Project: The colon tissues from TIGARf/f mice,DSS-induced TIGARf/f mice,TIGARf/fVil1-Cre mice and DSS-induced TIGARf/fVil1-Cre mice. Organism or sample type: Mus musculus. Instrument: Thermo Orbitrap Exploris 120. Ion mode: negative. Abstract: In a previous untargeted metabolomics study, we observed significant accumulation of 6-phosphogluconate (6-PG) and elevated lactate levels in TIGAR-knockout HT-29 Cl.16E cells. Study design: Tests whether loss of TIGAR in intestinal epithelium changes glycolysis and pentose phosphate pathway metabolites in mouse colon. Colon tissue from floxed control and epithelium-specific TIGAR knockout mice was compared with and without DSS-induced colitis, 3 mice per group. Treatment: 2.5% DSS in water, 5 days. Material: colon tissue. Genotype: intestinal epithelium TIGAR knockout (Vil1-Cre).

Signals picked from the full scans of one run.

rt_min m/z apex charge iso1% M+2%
1.10 150.002 4.2e5 - - -
1.10 227.202 4.1e5 - - -
1.10 593.382 3.2e5 - - -
1.10 577.274 2.9e5 - - -
1.10 711.533 2.5e5 - - -
1.10 146.025 1.2e6 - - -
1.10 396.251 1.0e6 1 26 -
1.10 389.222 6.8e5 - - -
1.10 767.521 5.6e5 - - -
1.10 427.252 4.5e5 - - -
1.10 469.299 3.4e5 - - -
1.10 498.245 3.4e5 - - -
1.10 489.253 3.0e5 - - -
1.10 709.517 2.8e5 - - -
1.10 286.083 2.5e5 - - -
1.10 148.040 2.5e5 - - -
1.10 199.170 2.1e5 - - -
1.10 321.280 1.9e5 - - -
1.10 399.251 1.8e5 - - -
1.10 397.223 1.7e5 - - -
1.11 661.517 1.4e6 1 38 -
1.11 391.283 1.2e6 - - -
1.11 663.534 1.2e6 1 56 25
1.11 319.264 9.2e5 - - -
1.11 417.299 3.1e5 - - -
1.11 473.283 2.1e5 - - -
1.11 219.106 9.9e5 - - -
1.11 469.255 8.0e5 - - -
1.11 317.249 4.7e5 - - -
1.11 392.242 4.2e5 - - -
1.11 455.353 2.2e5 - - -
1.12 403.225 1.3e6 1 21 -
1.12 637.519 1.2e6 1 47 30
1.12 370.236 9.4e5 - - -
1.12 414.226 8.3e5 - - -
1.12 259.084 5.8e5 - - -
1.12 251.096 5.5e5 - - -
1.12 549.320 4.7e5 - - -
1.12 297.280 9.9e5 - - -
1.12 366.226 7.8e5 - - -
1.12 293.249 7.5e5 - - -
1.12 649.459 5.3e5 - - -
1.13 368.221 1.2e6 - - -
1.13 75.808 9.0e5 - - -
1.13 379.225 7.3e5 - - -
1.13 404.184 6.4e5 - - -
1.13 713.473 6.3e5 - - -
1.13 346.236 6.2e5 - - -
1.13 70.312 4.9e5 - - -
1.13 645.429 1.3e6 - - -
1.13 401.209 1.2e6 - - -
1.13 377.236 1.1e6 - - -
1.13 589.517 1.0e6 - - -
1.13 317.161 8.0e5 - - -
1.13 70.313 7.6e5 - - -
1.13 711.457 5.1e5 - - -
1.13 399.218 4.3e5 - - -
1.14 567.535 7.1e5 - - -
1.14 379.252 6.5e5 - - -
1.14 70.817 4.7e5 - - -
1.14 119.947 3.6e5 - - -
1.14 201.071 3.5e5 - - -
1.14 258.088 1.3e6 - - -
1.15 559.471 1.2e6 - - -
1.15 377.209 6.3e5 - - -
1.15 203.074 4.6e5 - - -
1.15 191.180 1.4e6 - - -
1.15 693.429 1.3e6 - - -
1.15 364.210 9.7e5 - - -
1.15 392.220 8.3e5 - - -
1.15 249.186 4.2e5 - - -
1.16 673.447 1.1e6 - - -
1.16 425.209 1.1e6 - - -
1.16 759.458 5.7e5 - - -
1.16 257.139 3.2e5 - - -
1.16 687.458 1.0e6 - - -
1.16 405.228 1.0e6 - - -
1.16 80.917 5.8e5 - - -
1.16 555.439 5.1e5 - - -
1.16 428.184 4.8e5 - - -
1.16 560.476 4.6e5 - - -
1.16 223.028 4.5e5 - - -
1.16 287.140 3.5e5 - - -
1.17 601.447 1.1e6 - - -
1.17 325.217 1.0e6 - - -
1.17 603.440 5.9e5 - - -
1.17 359.220 5.7e5 - - -
1.17 375.257 4.6e5 - - -
1.17 182.046 2.5e5 - - -
1.17 811.676 6.2e5 1 67 -
1.17 289.218 5.5e5 - - -
1.17 275.201 5.3e5 - - -
1.17 613.442 5.1e5 - - -
1.17 120.032 4.9e5 - - -
1.17 685.433 4.7e5 - - -
1.18 313.192 6.0e5 - - -
1.18 422.213 5.1e5 - - -
1.18 631.431 5.0e5 - - -
1.18 318.205 3.8e5 - - -
1.18 223.072 3.8e5 - - -
1.18 697.460 3.7e5 - - -
1.18 356.184 3.6e5 - - -
1.18 192.981 3.4e5 - - -
1.18 349.204 3.3e5 - - -
1.18 135.045 6.6e5 - - -
1.18 519.439 6.0e5 - - -
1.18 351.193 5.8e5 - - -
1.18 489.212 5.0e5 - - -
1.18 413.222 4.0e5 - - -
1.18 435.212 3.1e5 - - -
1.18 211.947 2.6e5 - - -
1.18 529.424 2.4e5 - - -
1.18 301.166 2.3e5 - - -
1.19 323.220 1.3e6 1 25 -
1.19 172.064 1.0e6 - - -
1.19 239.202 9.3e5 - - -
1.19 171.103 6.3e5 - - -
1.19 467.349 3.1e5 - - -
1.19 187.098 3.0e5 - - -
1.19 269.046 2.5e5 - - -
1.19 127.999 2.3e5 - - -
1.19 517.216 2.0e5 - - -
1.19 505.424 7.0e5 1 37 -
1.19 155.010 5.7e5 - - -
1.19 124.999 1.9e5 - - -
1.19 313.275 1.8e5 - - -
1.19 237.080 1.7e5 - - -
1.19 361.132 8.7e5 1 24 -
1.19 166.015 4.8e5 - - -
1.19 587.427 3.4e5 - - -
1.19 442.139 3.0e5 - - -
1.19 169.123 2.8e5 - - -
1.19 321.174 2.0e5 - - -
1.19 379.143 1.9e5 - - -
1.19 503.408 1.6e5 - - -
1.20 391.207 1.4e6 1 20 -
1.20 312.180 8.9e5 - - -
1.20 292.190 7.5e5 - - -
1.20 477.392 7.1e5 - - -
1.20 165.067 5.5e5 - - -
1.20 473.211 4.8e5 - - -
1.20 319.228 4.8e5 1 25 -
1.20 559.396 4.6e5 1 37 -
1.20 323.190 3.4e5 - - -
1.20 333.205 3.3e5 - - -
1.20 285.160 2.5e5 - - -
1.20 394.182 2.2e5 - - -
1.20 407.184 1.6e5 - - -
1.20 403.163 1.6e5 - - -
1.20 307.189 1.1e6 1 17 -
1.20 311.259 3.3e5 1 18 -
1.20 85.029 2.4e5 - - -
1.20 531.333 1.9e5 1 38 -
1.20 489.185 1.8e5 - - -
1.20 310.164 1.8e5 - - -
1.20 555.214 1.6e5 - - -
1.20 255.066 1.6e5 - - -
1.21 259.072 3.2e5 - - -
1.21 389.192 1.6e5 - - -
1.21 172.040 5.9e5 1 10 -
1.22 295.189 5.6e5 1 17 -
1.22 115.040 2.5e5 - - -
1.22 299.026 2.5e5 - - -
1.22 331.189 8.0e5 1 17 -
1.22 519.369 4.0e5 1 31 -
1.22 343.227 2.7e5 1 21 -
1.22 454.292 1.7e5 - - -
1.22 429.191 1.6e5 - - -
1.23 305.173 9.2e5 1 17 -
1.23 369.275 2.2e5 - - -
1.23 285.099 1.7e5 - - -
1.23 439.317 2.2e5 1 30 -
1.24 201.067 9.2e5 1 10 -
1.24 317.212 1.8e5 - - -
1.24 317.990 1.8e5 - - -
1.24 258.088 3.5e5 - - -
1.24 340.202 2.7e5 - - -
1.24 264.158 2.4e5 - - -
1.24 379.246 2.2e5 - - -
1.24 208.987 1.8e5 - - -
1.24 355.321 1.7e5 - - -
1.24 93.973 1.6e5 - - -
1.25 143.991 6.1e5 - - -
1.25 363.176 6.1e5 - - -
1.25 247.170 3.9e5 1 20 -
1.25 284.148 3.4e5 - - -
1.25 283.228 2.0e5 - - -
1.25 527.183 1.6e5 - - -
1.25 82.954 1.3e6 - - -
1.25 491.337 7.1e5 1 29 -
1.25 305.023 5.8e5 - - -
1.25 84.951 4.2e5 - - -
1.25 149.061 2.6e5 - - -
1.25 246.088 1.9e5 - - -
1.25 483.314 1.9e5 - - -
1.25 167.061 1.6e5 - - -
1.25 168.030 1.5e5 - - -
1.26 445.185 5.1e5 1 23 -
1.26 116.973 1.9e5 - - -
1.26 197.155 1.1e6 1 13 -
